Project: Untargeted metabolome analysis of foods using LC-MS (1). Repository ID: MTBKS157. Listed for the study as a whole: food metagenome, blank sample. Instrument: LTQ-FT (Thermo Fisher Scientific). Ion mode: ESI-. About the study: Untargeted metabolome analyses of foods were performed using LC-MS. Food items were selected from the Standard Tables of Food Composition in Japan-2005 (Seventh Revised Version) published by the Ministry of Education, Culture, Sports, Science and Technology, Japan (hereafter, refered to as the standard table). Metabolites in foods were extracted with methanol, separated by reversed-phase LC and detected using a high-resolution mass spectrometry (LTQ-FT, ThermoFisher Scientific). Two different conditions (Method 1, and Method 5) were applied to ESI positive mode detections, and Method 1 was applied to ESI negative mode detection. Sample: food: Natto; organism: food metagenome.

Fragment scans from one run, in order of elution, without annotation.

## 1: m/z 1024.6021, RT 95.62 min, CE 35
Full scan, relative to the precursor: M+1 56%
strong (>30%): 1006.561 1007.566
medium (5-30%): 664.576 665.577 682.535 683.505 988.649 989.710
weak (<5%): 339.283 357.264 452.478 470.451 794.459 795.482 812.490 813.592

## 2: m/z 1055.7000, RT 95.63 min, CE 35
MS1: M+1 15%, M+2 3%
strong (>30%): 1036.631 1037.733
medium (5-30%): 712.604 1018.748 1019.715
weak (<5%): 340.297 453.413 710.755 711.671 713.621 810.491 838.458 856.548

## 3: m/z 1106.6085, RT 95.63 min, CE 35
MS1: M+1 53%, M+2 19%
strong (>30%): 908.472
medium (5-30%): 848.409 890.569 907.836 1019.468 1062.669 1088.603
weak (<5%): 804.545 847.478 878.514 879.511 889.566 1018.455

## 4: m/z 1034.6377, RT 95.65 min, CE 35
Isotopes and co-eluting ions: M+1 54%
strong (>30%): 794.555 795.504 812.514 1016.634 1017.608
medium (5-30%): 452.388 470.471 776.553 813.554
weak (<5%): 453.446 683.619 692.557 693.478 777.573 790.473 998.592 999.679

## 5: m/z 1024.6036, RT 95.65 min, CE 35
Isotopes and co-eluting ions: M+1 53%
strong (>30%): 1006.614 1007.558
medium (5-30%): 664.556 682.510 683.549 988.651 989.700
weak (<5%): 339.245 357.281 452.447 470.333 665.601 794.498 812.539

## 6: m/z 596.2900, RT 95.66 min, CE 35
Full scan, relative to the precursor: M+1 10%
strong (>30%): 241.017 279.243 315.107 415.275
medium (5-30%): 280.298 416.386
weak (<5%): 222.981 242.075 316.106

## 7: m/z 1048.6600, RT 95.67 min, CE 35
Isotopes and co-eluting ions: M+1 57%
strong (>30%): 1030.584
medium (5-30%): 452.519 706.473 719.840 919.539
weak (<5%): 470.561 637.466

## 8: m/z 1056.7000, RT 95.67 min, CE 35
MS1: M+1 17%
strong (>30%): 1037.636 1038.639
medium (5-30%): 712.630 992.749 1019.600 1020.725
weak (<5%): 711.634 713.682 714.664 810.752 811.603 816.508 834.593 839.517 840.593 880.603 1035.685

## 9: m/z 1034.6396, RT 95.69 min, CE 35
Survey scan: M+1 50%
strong (>30%): 794.544 795.589 812.527 1016.603 1017.590
medium (5-30%): 452.346 692.567 776.560 777.586 790.467 813.527
weak (<5%): 453.418 470.367 683.464 693.532 998.664 999.733

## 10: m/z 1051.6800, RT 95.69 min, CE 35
strong (>30%): 708.606 776.227 1014.734 1032.436 1033.504
medium (5-30%): 329.809 391.350 453.369 683.545 794.577 935.547
weak (<5%): 795.307 836.603

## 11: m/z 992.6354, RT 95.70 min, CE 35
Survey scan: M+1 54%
strong (>30%): 974.571
medium (5-30%): 452.474 650.509 956.581
weak (<5%): 339.247 776.494 794.431 817.667

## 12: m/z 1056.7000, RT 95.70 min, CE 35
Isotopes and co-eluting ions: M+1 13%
strong (>30%): 1037.593 1038.723
medium (5-30%): 1019.528
weak (<5%): 711.780 712.569 713.591 811.601 839.614 880.646 1020.678
